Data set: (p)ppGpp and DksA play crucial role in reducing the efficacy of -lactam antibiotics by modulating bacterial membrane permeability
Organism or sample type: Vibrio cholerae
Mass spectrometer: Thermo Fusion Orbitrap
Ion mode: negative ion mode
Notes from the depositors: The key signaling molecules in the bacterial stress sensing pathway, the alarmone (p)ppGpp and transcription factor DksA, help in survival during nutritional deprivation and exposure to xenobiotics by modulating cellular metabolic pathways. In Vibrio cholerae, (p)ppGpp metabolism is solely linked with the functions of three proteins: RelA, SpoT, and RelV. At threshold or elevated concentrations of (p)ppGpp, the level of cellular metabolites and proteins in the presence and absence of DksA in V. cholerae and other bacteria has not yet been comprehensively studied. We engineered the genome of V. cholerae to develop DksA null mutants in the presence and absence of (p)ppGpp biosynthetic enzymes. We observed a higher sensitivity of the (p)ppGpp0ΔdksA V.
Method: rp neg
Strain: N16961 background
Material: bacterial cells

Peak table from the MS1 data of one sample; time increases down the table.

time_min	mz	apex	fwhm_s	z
11.74	212.9956	1.4e4	53	-
11.74	212.9792	1.1e4	79	-
11.74	127.0011	1.1e4	104	-
11.74	102.9318	1.0e4	48	-
11.74	190.9937	9.9e3	110	-
11.74	133.0080	9.9e3	55	-
11.74	227.0113	8.8e3	69	-
11.74	333.0182	8.5e3	72	-
11.74	533.0049	8.3e3	48	-
11.74	253.0106	7.7e3	69	-
11.74	581.0231	6.9e3	40	-
11.74	224.9992	6.6e3	53	-
11.74	113.0018	6.4e3	14	-
11.74	400.9855	6.4e3	32	-
11.74	631.0203	6.3e3	11	-
11.74	262.9762	6.3e3	37	-
11.77	824.4677	2.7e4	34	-
11.77	319.0027	1.1e4	50	-
11.77	139.0763	1.1e4	104	-
11.77	272.9806	9.4e3	106	-
11.77	744.5558	8.7e3	23	-
11.77	128.9967	8.0e3	55	-
11.77	142.9924	7.6e3	88	-
11.77	430.9958	5.5e3	37	-
11.77	436.9864	5.3e3	13	-
11.80	351.0091	1.3e4	53	-
11.80	815.5064	1.0e4	23	-
11.80	118.9924	9.3e3	90	-
11.80	118.9267	8.9e3	71	-
11.80	188.9980	7.1e3	83	-
11.80	406.9956	6.2e3	13	-
11.80	137.0355	5.9e3	18	-
11.80	205.0094	5.9e3	20	-
11.80	735.4816	5.4e3	9	-
11.80	130.9288	5.2e3	25	-
11.83	746.4525	2.0e4	25	1
11.83	304.9869	1.1e4	74	-
11.83	150.9987	9.6e3	81	-
11.83	855.4622	9.1e3	23	-
11.83	841.4579	5.9e3	13	-
11.86	773.4709	2.4e4	20	-
11.86	912.4540	2.3e4	16	1
11.86	886.4382	2.2e4	20	1
11.86	379.1563	2.2e4	30	-
11.86	849.4451	2.2e4	14	1
11.86	168.9893	1.9e4	81	-
11.86	825.4706	1.7e4	30	1
11.86	813.4903	1.3e4	20	1
11.86	980.4415	1.1e4	11	1
11.86	814.4355	1.0e4	23	-
11.86	828.4883	9.8e3	16	-
11.86	954.4259	8.7e3	9	-
11.86	835.4414	8.3e3	9	-
11.86	441.1266	8.1e3	14	-
11.86	917.4321	6.8e3	9	-
11.86	777.4460	6.0e3	11	-
11.89	777.5043	2.9e4	18	1
11.89	850.4830	2.7e4	16	1
11.89	82.9540	1.9e4	37	-
11.89	772.4685	1.8e4	16	-
11.89	129.9362	1.6e4	21	-
11.89	799.4868	1.6e4	16	1
11.89	114.9339	1.5e4	85	-
11.89	173.9261	1.5e4	29	-
11.89	676.4930	1.3e4	16	-
11.89	172.8678	1.0e4	30	-
11.89	243.8900	9.1e3	14	-
11.89	797.4383	7.3e3	14	-
11.89	892.4547	6.8e3	16	-
11.89	308.9071	6.2e3	18	-
11.93	434.8722	1.3e4	16	-
11.93	233.8611	1.3e4	16	-
11.93	218.9824	1.1e4	36	-
11.93	146.9009	1.0e4	23	-
11.93	365.1406	8.9e3	27	-
11.93	387.1147	8.6e3	59	-
11.93	260.9022	8.2e3	23	-
11.93	513.3105	7.7e3	12	-
11.95	321.9044	3.3e4	20	-
11.95	181.9174	2.2e4	25	-
11.95	159.9792	2.1e4	66	-
11.95	799.4541	2.0e4	23	1
11.95	356.9242	1.9e4	27	-
11.95	502.8596	1.6e4	20	-
11.95	164.8361	1.5e4	21	-
11.95	140.8678	1.3e4	14	-
11.95	571.2446	1.1e4	25	-
11.95	871.4752	1.1e4	21	1
11.95	918.4707	8.7e3	13	-
11.95	286.9700	7.6e3	25	-
11.95	207.8368	7.3e3	14	-
11.95	192.8896	7.0e3	18	-
11.95	332.8765	6.6e3	11	-
11.95	486.8822	5.9e3	9	-
11.98	178.9489	3.2e4	36	-
11.98	160.9763	2.9e4	45	-
11.98	138.8690	2.4e4	18	-
11.98	156.9296	2.3e4	36	-
11.98	200.9196	2.2e4	30	-
11.98	321.2107	2.0e4	12	-
11.98	182.8609	2.0e4	16	-
11.98	294.8854	1.9e4	23	-
11.98	570.8471	1.8e4	20	-
11.98	158.9284	1.7e4	28	-
11.98	328.8807	1.6e4	23	-
11.98	184.8578	1.4e4	18	-
11.98	362.8727	1.3e4	18	-
11.98	167.9316	1.1e4	23	-
11.98	268.9072	1.1e4	21	-
11.98	249.9051	1.1e4	25	-
11.98	163.8973	9.8e3	36	-
11.98	338.8939	9.4e3	30	-
11.98	278.9078	8.4e3	20	-
11.98	235.8582	8.0e3	16	-
11.98	112.9397	7.5e3	32	-
11.98	330.8777	7.5e3	21	-
11.98	279.8667	7.2e3	16	-
11.98	128.8779	5.4e3	14	-
12.01	176.8260	2.9e4	14	-
12.01	208.9365	2.5e4	28	-
12.01	389.8919	2.3e4	23	-
12.01	138.8708	2.3e4	16	-
12.01	182.8588	2.2e4	16	-
12.01	457.8793	2.2e4	21	-
12.01	430.8603	1.5e4	21	-
12.01	190.8908	1.5e4	25	-
12.01	525.8666	1.5e4	27	-
12.01	873.4906	1.4e4	20	1
12.01	305.9268	1.2e4	21	-
12.01	199.8511	1.1e4	14	-
12.01	320.8865	1.1e4	50	-
12.01	114.9897	1.1e4	39	-
12.01	144.9039	1.1e4	23	-
12.01	899.5064	9.4e3	21	-
12.01	176.9520	9.3e3	36	-
12.01	358.8610	8.8e3	23	-
12.01	183.9145	8.3e3	21	-
12.01	270.9060	7.9e3	32	-
12.01	319.8896	7.7e3	32	-
12.01	447.8506	7.4e3	12	-
12.01	227.9669	7.3e3	43	-
12.01	386.8395	7.1e3	9	-
12.01	154.8984	7.0e3	20	-
12.01	258.8784	6.9e3	20	-
12.01	432.8571	6.5e3	14	-
12.01	320.8489	6.4e3	20	-
12.01	541.8403	6.1e3	37	-
12.01	201.8893	5.9e3	16	-
12.01	450.2630	5.9e3	30	-
12.01	290.9342	5.7e3	25	-
12.04	234.9119	1.8e4	28	-
12.04	199.8490	1.7e4	14	-
12.04	148.9496	1.7e4	36	-
12.04	188.8938	1.6e4	27	-
12.04	385.8801	1.6e4	35	-
12.04	266.9103	1.6e4	34	-
12.04	216.9372	1.4e4	30	-
12.04	302.8994	1.3e4	25	-
12.04	627.2812	1.3e4	21	-
12.04	566.8353	9.6e3	27	-
12.04	498.8481	9.6e3	21	-
12.04	201.8481	9.4e3	11	-
12.04	326.8659	8.2e3	30	-
12.04	396.8681	8.2e3	21	-
12.04	119.9074	7.9e3	25	-
12.04	706.8219	7.3e3	16	-
12.04	464.8556	7.0e3	16	-
12.04	587.8373	7.0e3	12	-
12.04	290.8736	6.6e3	23	-
12.04	218.9345	6.2e3	34	-
12.04	438.8742	5.9e3	39	-
12.04	136.8915	5.2e3	20	-
12.04	515.8377	4.8e3	14	-
12.04	209.9191	4.7e3	59	-
12.07	157.0117	1.9e4	60	-
12.07	424.9116	1.6e4	25	-
12.07	334.8978	1.5e4	25	-
12.07	504.8647	1.4e4	32	-
12.07	317.8925	1.4e4	27	-
12.07	110.9428	1.2e4	34	-
12.07	638.8347	1.2e4	21	-
12.07	545.2290	1.1e4	29	-
12.07	91.0137	1.1e4	32	-
12.07	194.9243	9.9e3	44	-
12.07	412.8990	9.1e3	37	-
12.07	352.9122	8.3e3	25	-
12.07	246.9366	8.0e3	36	-
12.07	373.9143	6.4e3	16	-
12.07	322.8870	6.3e3	25	-
12.07	292.9869	5.9e3	27	-
12.07	532.8428	4.6e3	9	-
12.10	614.2733	2.5e4	16	2
12.10	130.9835	2.3e4	82	-
12.10	644.8514	1.6e4	27	-
12.10	524.8499	1.5e4	27	-
12.10	593.8543	1.3e4	25	-
12.10	456.8624	1.3e4	28	-
12.10	185.9112	1.2e4	34	-
12.10	255.9220	1.1e4	67	-
12.10	344.9115	1.1e4	23	-
